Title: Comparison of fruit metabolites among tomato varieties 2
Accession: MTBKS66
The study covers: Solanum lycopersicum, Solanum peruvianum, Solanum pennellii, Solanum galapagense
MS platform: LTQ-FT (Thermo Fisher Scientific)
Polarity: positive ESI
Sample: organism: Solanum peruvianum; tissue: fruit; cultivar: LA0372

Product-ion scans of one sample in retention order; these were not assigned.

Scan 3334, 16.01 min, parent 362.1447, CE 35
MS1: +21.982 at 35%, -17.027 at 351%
(156.1849 201) (165.1818 41) (183.0073 140) (203.1896 60) (231.2480 333) (291.1823 66) (299.3439 46) (308.1924 83) (344.2963 999) (345.1693 80)

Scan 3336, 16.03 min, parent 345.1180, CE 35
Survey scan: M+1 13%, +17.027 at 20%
(183.1813 999) (185.0338 227) (211.1210 213) (257.2831 141) (277.0683 173) (291.3483 114) (299.0054 132) (309.0334 200) (327.0223 828) (335.8772 254)

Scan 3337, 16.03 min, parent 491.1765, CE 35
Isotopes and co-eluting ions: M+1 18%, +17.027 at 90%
(323.1420 189) (329.2769 660) (363.3319 204) (392.9908 393) (403.0447 452) (444.8249 201) (467.7230 192) (473.3860 999) (476.0630 340) (482.9451 341)

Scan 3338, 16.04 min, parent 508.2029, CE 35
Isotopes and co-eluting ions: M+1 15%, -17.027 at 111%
(167.0605 999) (289.0045 13) (325.0827 73) (327.0070 16) (328.1060 73) (328.9464 146) (396.6579 15) (489.5172 41) (490.3018 93) (499.5161 15)

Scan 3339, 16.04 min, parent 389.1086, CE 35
(195.2174 168) (212.9066 322) (224.0254 94) (227.1839 134) (297.2234 89) (343.2550 82) (352.8339 172) (371.0672 999) (372.3258 88) (380.0974 179)

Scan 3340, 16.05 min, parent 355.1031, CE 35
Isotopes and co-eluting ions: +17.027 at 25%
(145.0975 25) (163.0366 999) (265.2498 58) (309.3160 22) (310.0279 69) (337.1871 30)

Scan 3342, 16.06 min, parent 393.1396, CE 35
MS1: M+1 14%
(143.1397 155) (199.1525 177) (215.1258 161) (217.1064 999) (241.2164 230) (259.2094 303) (329.1652 198) (339.1023 379) (357.1349 503) (375.0262 200)

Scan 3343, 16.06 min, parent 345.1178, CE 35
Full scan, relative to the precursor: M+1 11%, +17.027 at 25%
(169.0635 205) (183.1577 999) (184.9986 133) (211.0649 161) (299.1796 49) (309.1829 58) (327.0915 404) (328.1231 108) (335.6893 91) (336.3017 117)

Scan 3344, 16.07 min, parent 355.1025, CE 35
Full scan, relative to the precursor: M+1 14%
(145.0612 30) (163.0834 999) (265.2594 12) (310.0775 35) (337.1754 14)

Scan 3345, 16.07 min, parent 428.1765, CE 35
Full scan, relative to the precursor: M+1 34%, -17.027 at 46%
(217.2119 98) (235.0749 49) (375.1212 27) (393.0810 999) (396.4183 10) (410.1159 26) (410.9063 14) (419.3403 40)

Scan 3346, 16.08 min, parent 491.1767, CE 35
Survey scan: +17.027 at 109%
(311.2355 432) (312.2714 616) (315.3250 564) (328.3296 442) (329.1604 540) (384.8806 519) (433.7063 367) (443.3126 372) (444.9370 391) (473.3683 999)

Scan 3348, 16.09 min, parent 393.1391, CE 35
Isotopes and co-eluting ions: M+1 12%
(143.1192 165) (199.1338 191) (215.0133 187) (217.1017 999) (241.1739 243) (259.0834 282) (329.0579 260) (339.1085 419) (357.0660 527) (375.0148 248)

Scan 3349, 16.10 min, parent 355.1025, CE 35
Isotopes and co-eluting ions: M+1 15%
(145.1381 49) (163.1179 999) (265.1341 23) (267.1067 16) (267.9805 14) (310.0154 138) (330.3282 22) (337.2362 43)

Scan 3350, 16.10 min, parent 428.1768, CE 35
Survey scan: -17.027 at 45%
(217.2137 89) (235.0850 54) (266.1404 11) (356.3696 17) (375.1270 21) (384.0168 15) (393.1761 999) (406.8025 18) (410.2112 52) (411.0227 18)

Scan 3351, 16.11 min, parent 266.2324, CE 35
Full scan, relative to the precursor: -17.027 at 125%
(166.0160 76) (167.0291 48) (174.0737 46) (202.0502 319) (222.1192 522) (223.2472 109) (237.9355 432) (238.9881 38) (249.2697 129) (258.2608 999)

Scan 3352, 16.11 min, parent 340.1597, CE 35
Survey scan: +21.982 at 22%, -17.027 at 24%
(125.1300 163) (143.0507 456) (160.9781 999) (178.1349 127) (180.0901 52) (268.9925 52) (287.2414 21) (305.0444 80) (308.6720 23) (321.6616 13)

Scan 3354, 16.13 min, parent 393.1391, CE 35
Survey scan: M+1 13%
(143.1554 174) (199.1158 229) (215.0257 180) (217.1309 999) (241.2258 203) (259.1185 247) (329.0877 225) (339.0926 363) (357.0866 428) (375.0993 238)

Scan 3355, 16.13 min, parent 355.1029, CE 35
(145.0928 31) (163.0805 999) (193.0596 17) (265.1078 14) (310.0583 164) (319.1697 28) (322.6966 13) (337.0423 108) (345.9316 39) (346.9659 14)

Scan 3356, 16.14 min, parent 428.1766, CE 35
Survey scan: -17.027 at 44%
(217.1506 95) (230.2625 15) (234.9033 67) (266.0836 11) (347.9417 28) (375.0434 33) (393.2051 999) (410.1735 17) (413.3692 10) (419.4320 12)

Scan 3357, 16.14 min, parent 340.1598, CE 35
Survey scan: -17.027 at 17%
(125.0529 150) (143.1359 380) (160.9752 999) (178.0746 114) (180.1313 59) (269.1299 210) (287.2153 26) (305.1737 119) (322.0444 58) (322.7313 65)

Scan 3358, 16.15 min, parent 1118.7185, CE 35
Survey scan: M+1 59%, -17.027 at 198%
(665.5847 999) (794.4332 317) (921.1406 385) (967.7294 333) (971.8207 238)

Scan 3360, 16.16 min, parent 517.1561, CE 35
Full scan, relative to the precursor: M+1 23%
(163.0971 999) (320.1020 16) (323.8062 20) (324.9456 497) (354.9901 164) (383.0552 18) (480.0707 23) (498.9583 76) (507.7900 19) (510.5414 20)

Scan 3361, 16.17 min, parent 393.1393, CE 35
(143.0780 190) (199.1662 235) (215.0878 196) (217.1143 999) (241.1770 198) (259.1206 272) (329.1407 238) (339.1790 409) (357.1207 493) (375.1747 249)

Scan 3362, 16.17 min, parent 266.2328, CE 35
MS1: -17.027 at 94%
(123.1405 23) (166.0819 25) (202.0806 79) (222.1703 209) (223.2254 37) (237.9959 179) (248.1759 43) (249.2024 26) (256.7712 39) (257.8696 999)

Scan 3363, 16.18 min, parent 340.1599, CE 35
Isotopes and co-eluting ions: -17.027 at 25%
(125.1395 163) (143.0775 462) (161.0797 999) (178.1199 94) (180.0454 50) (269.1269 626) (287.1573 98) (305.1963 381) (308.6974 48) (322.2015 181)

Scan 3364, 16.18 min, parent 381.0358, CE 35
(311.9713 306) (312.9842 999) (363.2133 16)

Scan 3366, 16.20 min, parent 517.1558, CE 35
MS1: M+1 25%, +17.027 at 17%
(163.0052 999) (324.3357 124) (324.9440 430) (355.1516 162) (397.1685 20) (427.7917 21) (435.8488 20) (485.0353 23) (499.1965 40) (507.4577 19)

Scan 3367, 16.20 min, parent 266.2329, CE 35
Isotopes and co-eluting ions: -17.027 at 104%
(166.0834 19) (167.0390 21) (202.0164 121) (222.1680 215) (223.1479 48) (230.0935 27) (238.0326 224) (248.1553 112) (249.1533 21) (257.8347 999)

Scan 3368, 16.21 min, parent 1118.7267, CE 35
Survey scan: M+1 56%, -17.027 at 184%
(776.4479 999) (779.2744 345) (882.7897 460) (988.1143 450)

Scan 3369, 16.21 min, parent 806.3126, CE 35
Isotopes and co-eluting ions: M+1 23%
(321.1936 312) (339.0157 705) (444.1373 221) (462.1487 175) (480.2772 338) (485.1965 118) (498.1196 999) (647.1429 161) (770.1551 187) (788.1498 468)
